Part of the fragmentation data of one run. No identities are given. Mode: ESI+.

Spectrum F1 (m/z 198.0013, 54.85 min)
(174.9852, 100);(138.9637, 89);(156.9735, 79);(120.9521, 56);(106.9912, 27);(198.0000, 25);(158.0037, 19);(116.9776, 16);(179.9896, 14);(140.9591, 13);(158.9706, 12);(134.9454, 11);(194.9053, 11);(161.9603, 9);(163.9619, 9);(172.9714, 9);(170.9641, 8);(116.9291, 8)

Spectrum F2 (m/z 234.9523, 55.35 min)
(234.9524, 100);(198.9296, 55);(216.9398, 47);(191.9409, 31);(200.9469, 30);(169.9356, 19);(214.9226, 19);(173.9355, 15);(183.9071, 15);(168.9237, 15);(132.9055, 13);(184.9525, 13);(193.9556, 13);(156.9770, 13);(167.9128, 13);(232.9332, 12);(201.9465, 12);(212.9167, 12)

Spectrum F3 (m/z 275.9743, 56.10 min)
(234.9514, 100);(198.9302, 39);(216.9420, 38);(235.9537, 16);(218.9421, 12);(257.9708, 10);(252.9591, 9);(199.9298, 8);(236.9521, 8);(239.9510, 8);(236.9263, 8);(180.9164, 6);(259.9681, 6);(213.9194, 5);(251.9055, 5);(254.9452, 5);(195.9469, 5);(224.9233, 5)

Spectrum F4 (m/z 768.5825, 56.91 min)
(184.0742, 100);(768.5748, 16);(185.0732, 15);(628.5292, 6);(627.5259, 5);(124.9957, 4);(186.0716, 4);(341.3030, 4);(525.8574, 4);(104.1051, 4);(140.1489, 4);(766.5381, 4);(330.2605, 4);(765.4871, 3);(267.2721, 3);(603.8856, 3);(146.9826, 3);(331.2854, 3)

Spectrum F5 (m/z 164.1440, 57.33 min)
(164.1439, 100);(134.0955, 83);(135.1053, 73);(149.1198, 67);(148.1094, 28);(125.9858, 19);(121.0877, 11);(143.9958, 11);(120.0842, 11);(150.1236, 10);(162.1224, 8);(88.9361, 8);(161.9955, 7);(136.0704, 6);(136.1073, 5)

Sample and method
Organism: Homo sapiens
Mass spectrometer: maXis
Study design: Metabolomics of human cystic fibrosis lung tissue samples analysed by mass spectrometry.
Method: maXis instrument
Clinical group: cystic fibrosis
Material: lung tissue
Dataset: CysticFibrosis LungTissue
